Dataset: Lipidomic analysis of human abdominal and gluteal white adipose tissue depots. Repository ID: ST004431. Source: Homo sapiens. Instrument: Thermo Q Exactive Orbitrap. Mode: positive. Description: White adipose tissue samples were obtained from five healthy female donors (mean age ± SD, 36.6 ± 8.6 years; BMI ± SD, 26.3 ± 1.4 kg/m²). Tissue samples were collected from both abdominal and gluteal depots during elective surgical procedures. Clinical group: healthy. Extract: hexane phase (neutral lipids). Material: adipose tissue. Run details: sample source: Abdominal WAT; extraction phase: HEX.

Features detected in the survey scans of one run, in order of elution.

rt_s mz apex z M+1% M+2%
1960 378.9008 9.3e5 - - -
1960 514.8762 8.9e5 - - -
1960 582.8635 6.5e5 - - -
1960 650.8509 6.5e5 - - -
1960 718.8383 6.0e5 - - -
1960 786.8263 4.4e5 - - -
1960 854.8130 3.2e5 - - -
1960 800.8630 3.1e5 - - -
1960 732.8747 3.0e5 - - -
1960 259.1520 2.9e5 - - -
1960 922.8004 2.6e5 - - -
1960 807.8226 2.2e5 - - -
1960 257.1472 1.6e5 - - -
1960 317.1154 1.5e5 - - -
1960 261.1312 1.2e5 - - -
1960 890.8190 9.4e4 - - -
1962 300.8958 1.3e6 - - -
1962 368.8833 1.1e6 - - -
1962 436.8712 1.1e6 - - -
1962 504.8590 8.7e5 - - -
1962 572.8467 7.6e5 - - -
1962 640.8340 6.1e5 - - -
1962 708.8212 5.3e5 - - -
1962 776.8082 4.7e5 - - -
1962 844.7958 3.9e5 - - -
1962 912.7825 3.1e5 - - -
1962 272.9450 3.1e5 - - -
1962 980.7710 2.2e5 - - -
1962 399.1787 2.1e5 - - -
1962 520.8329 1.1e5 - - -
1962 346.0099 8.9e4 - - -
1965 340.9307 1.6e5 - - -
1965 612.8820 1.3e5 - - -
1965 748.8570 9.8e4 - - -
1965 656.8074 8.1e4 - - -
1965 258.1106 8.0e4 - - -
1968 408.9202 2.2e5 - - -
1968 544.8952 1.7e5 - - -
1968 476.9080 1.6e5 - - -
1968 680.8699 1.2e5 - - -
1968 714.7787 1.1e5 - - -
1968 292.1719 1.0e5 - - -
1968 816.8445 9.8e4 - - -
1968 782.7670 8.5e4 - - -
1968 252.1601 8.4e4 - - -
1971 442.8278 2.6e5 - - -
1971 510.8158 2.1e5 - - -
1971 578.8034 1.7e5 - - -
1971 646.7893 1.4e5 - - -
1971 550.8526 1.2e5 - - -
1971 618.8398 9.3e4 - - -
1971 686.8268 8.7e4 - - -
1971 628.8605 7.8e4 - - -
1971 696.8472 5.8e4 - - -
1971 317.8862 5.5e4 - - -
1971 906.7734 5.2e4 - - -
1971 629.6000 5.2e4 - - -
1971 620.9961 4.8e4 - - -
1971 594.1797 4.5e4 - - -
1973 306.8524 4.6e5 - - -
1973 374.8400 2.8e5 - - -
1973 346.8892 1.6e5 - - -
1973 414.8774 1.4e5 - - -
1973 254.1393 1.3e5 - - -
1973 560.8727 1.1e5 - - -
1973 482.8652 1.1e5 - - -
1973 516.7724 8.7e4 - - -
1973 448.7845 8.5e4 - - -
1973 634.8175 8.0e4 - - -
1973 488.8220 7.0e4 - - -
1973 647.0106 6.6e4 - - -
1973 647.2112 6.5e4 - - -
1973 702.8047 6.4e4 - - -
1973 629.4009 6.4e4 - - -
1973 673.4265 6.4e4 - - -
1973 682.2316 5.9e4 - - -
1973 664.8211 5.7e4 - - -
1973 726.2578 4.7e4 - - -
1976 284.8705 3.2e5 - - -
1976 424.8979 2.0e5 - - -
1976 278.9015 1.6e5 - - -
1976 404.8202 1.6e5 - - -
1976 498.8423 1.4e5 - - -
1976 492.8857 1.4e5 - - -
1976 426.8023 1.2e5 - - -
1976 566.8298 1.2e5 - - -
1976 352.8459 1.0e5 - - -
1976 572.7866 8.1e4 - - -
1976 420.8343 7.9e4 - - -
1976 655.8159 7.1e4 - - -
1976 638.2055 6.6e4 - - -
1976 586.2076 6.5e4 - - -
1976 638.4060 6.3e4 - - -
1976 615.7256 6.2e4 - - -
1976 600.8832 6.0e4 - - -
1976 615.5577 5.7e4 - - -
1976 682.4319 5.6e4 - - -
1976 640.7740 5.6e4 - - -
1976 270.9716 5.6e4 - - -
1976 322.8265 5.4e4 - - -
1976 735.0629 5.1e4 - - -
1976 638.0047 5.0e4 - - -
1976 261.0930 4.7e4 - - -
1976 665.0226 4.1e4 - - -
1979 262.8886 2.4e5 - - -
1979 430.8545 2.2e5 - - -
1979 382.8381 1.4e5 - - -
1979 504.7990 1.1e5 - - -
1979 622.8961 6.8e4 - - -
1979 544.8359 5.8e4 - - -
1979 691.0368 5.3e4 - - -
1979 510.7555 5.2e4 - - -
1979 571.5324 5.1e4 - - -
1979 330.8634 5.1e4 - - -
1979 538.8790 4.9e4 - - -
1979 578.7428 4.8e4 - - -
1979 612.8236 4.7e4 - - -
1979 300.8445 3.8e4 - - -
1979 691.4376 3.8e4 - - -
1979 736.6474 3.6e4 - - -
1979 892.3074 3.5e4 - - -
1982 368.8231 2.0e5 - - -
1982 436.8110 1.4e5 - - -
1982 476.8485 7.6e4 - - -
1982 593.5454 6.1e4 - - -
1982 628.8005 5.2e4 - - -
1982 586.3755 4.7e4 - - -
1982 540.7354 4.4e4 - - -
1982 735.2635 4.2e4 - - -
1982 735.4641 3.4e4 - - -
1982 447.8448 3.3e4 - - -
1984 420.7843 8.7e4 - - -
1984 630.4010 7.5e4 - - -
1984 408.8606 7.4e4 - - -
1984 608.2207 6.7e4 - - -
1984 470.8920 6.3e4 - - -
1984 566.7696 5.5e4 - - -
1984 482.8048 5.0e4 - - -
1984 744.0687 4.9e4 - - -
1984 518.7522 4.3e4 - - -
1984 488.7731 4.2e4 - - -
1984 562.7161 4.2e4 - - -
1984 634.7569 3.6e4 - - -
1984 752.8740 3.6e4 - - -
1984 384.7969 3.6e4 - - -
1987 346.8410 1.0e5 - - -
1987 402.9034 9.7e4 - - -
1987 623.2304 5.8e4 - - -
1987 400.9296 4.3e4 - - -
1987 743.8687 4.1e4 - - -
1987 532.8624 4.0e4 - - -
1987 414.8178 3.8e4 - - -
1987 606.8022 3.7e4 - - -
1987 458.8610 3.0e4 - - -
1990 398.8025 6.7e4 - - -
1990 637.7381 5.7e4 - - -
1990 601.0503 5.5e4 - - -
1990 708.8481 5.4e4 - - -
1990 717.6530 5.1e4 - - -
1990 615.3912 4.7e4 - - -
1990 417.8478 4.3e4 - - -
1990 294.2149 3.7e4 - - -
1990 652.5820 3.5e4 - - -
1990 690.7711 3.5e4 - - -
1992 300.0247 7.1e4 - - -
1992 498.7819 7.0e4 - - -
1992 338.9117 5.3e4 - - -
1992 260.0018 3.4e4 - - -
1992 358.8826 3.3e4 - - -
1992 628.7398 3.2e4 - - -
1992 370.2958 2.8e4 - - -
1995 334.9154 1.1e5 - - -
1995 430.7937 1.1e5 - - -
1995 326.9857 5.7e4 - - -
1995 645.0759 5.0e4 - - -
1995 313.9110 4.5e4 - - -
1995 280.9937 4.2e4 - - -
1995 659.7515 4.2e4 - - -
1995 667.0899 4.1e4 - - -
1995 637.9058 3.9e4 - - -
1995 284.9385 3.8e4 - - -
1995 666.9218 3.4e4 - - -
1995 436.8793 3.4e4 - - -
1995 762.6259 3.1e4 - - -
1995 463.8905 3.0e4 - - -
1998 316.9291 3.1e4 - - -
1998 325.2014 3.1e4 - - -
1998 682.6000 2.8e4 - - -
1998 266.9279 2.7e4 - - -
2001 297.8980 1.2e5 - - -
2001 403.8326 5.9e4 - - -
2001 307.9546 5.8e4 - - -
2001 752.6746 5.3e4 - - -
2001 357.9556 4.7e4 - - -
2001 338.9244 3.3e4 - - -
2001 685.5812 3.2e4 - - -
2001 362.2907 2.9e4 - - -
2001 530.8881 2.8e4 - - -
2001 371.8655 2.7e4 - - -
2003 279.0328 5.2e4 - - -
2003 486.8082 5.0e4 - - -
2003 630.5667 4.9e4 - - -
2003 593.3784 4.6e4 - - -
2003 376.8717 3.8e4 - - -
2003 315.9085 3.7e4 - - -
2003 804.6723 3.3e4 - - -
2003 642.4959 3.3e4 - - -
2003 671.5667 3.2e4 - - -
2003 316.2852 2.8e4 - - -
2006 464.8742 7.5e4 - - -
2006 292.9426 6.3e4 - - -
2006 726.4582 4.3e4 - - -
2006 370.9153 3.8e4 - - -
2006 834.7196 3.0e4 - - -
2006 906.7774 2.8e4 - - -
2009 459.8476 4.3e4 - - -
2009 436.9293 3.5e4 - - -
2009 684.7532 3.4e4 - - -
2009 616.7667 3.1e4 - - -
2009 496.8228 3.1e4 - - -
2009 668.7750 2.7e4 - - -
2012 546.8655 4.5e4 - - -
2012 351.9865 3.3e4 - - -
2012 798.7484 3.1e4 - - -
2012 335.0331 3.1e4 - - -
2014 456.9439 4.0e4 - - -
2014 396.3676 3.0e4 - - -
2017 794.6529 3.3e4 - - -
2017 340.2937 2.9e4 - - -
2017 272.2224 2.8e4 - - -
2017 437.9132 2.8e4 - - -
2017 600.4496 2.8e4 - - -
2020 622.7287 4.3e4 - - -
2023 542.8229 4.0e4 - - -
2023 527.8341 3.8e4 - - -
2023 316.2850 2.8e4 - - -
2025 310.2233 3.8e4 - - -
2025 743.8683 3.7e4 - - -
2028 652.2466 4.7e4 - - -
2028 544.4240 3.2e4 - - -
2031 325.9172 3.3e4 - - -
2033 678.7972 4.1e4 - - -
2033 292.9862 3.5e4 - - -
2033 418.3047 2.9e4 - - -
2033 413.2668 2.8e4 - - -
2036 288.2901 2.5e4 - - -
2039 257.1751 3.1e4 - - -
2039 572.4898 3.0e4 - - -
2039 391.9197 3.0e4 - - -
2039 251.1647 2.8e4 - - -
2039 342.2642 2.5e4 - - -
2041 462.3309 3.1e4 - - -
2044 608.2198 5.5e4 - - -
2044 637.4041 3.3e4 - - -
2044 272.8766 3.2e4 - - -
2044 303.9393 3.1e4 - - -
2047 696.4401 3.5e4 - - -
2047 369.2642 2.8e4 - - -
2047 515.4148 2.7e4 - - -
2047 351.8961 2.7e4 - - -
2050 586.3747 4.6e4 - - -
2050 496.8243 2.9e4 - - -
2050 502.8422 2.9e4 - - -
2050 736.6461 2.9e4 - - -
2050 316.2124 2.5e4 - - -
2052 460.2940 3.2e4 - - -
2055 490.3752 2.8e4 - - -
2060 332.9922 3.0e4 - - -
2060 346.0100 2.7e4 - - -
2063 623.2300 4.5e4 - - -
2063 446.3484 3.3e4 - - -
2063 294.2149 2.6e4 - - -
2066 804.6717 2.6e4 - - -
2068 637.9055 3.9e4 - - -
2068 571.7866 2.8e4 - - -
2068 577.8034 2.7e4 - - -
2074 508.3698 3.0e4 - - -
2082 370.2956 3.3e4 - - -
2082 544.4245 2.7e4 - - -
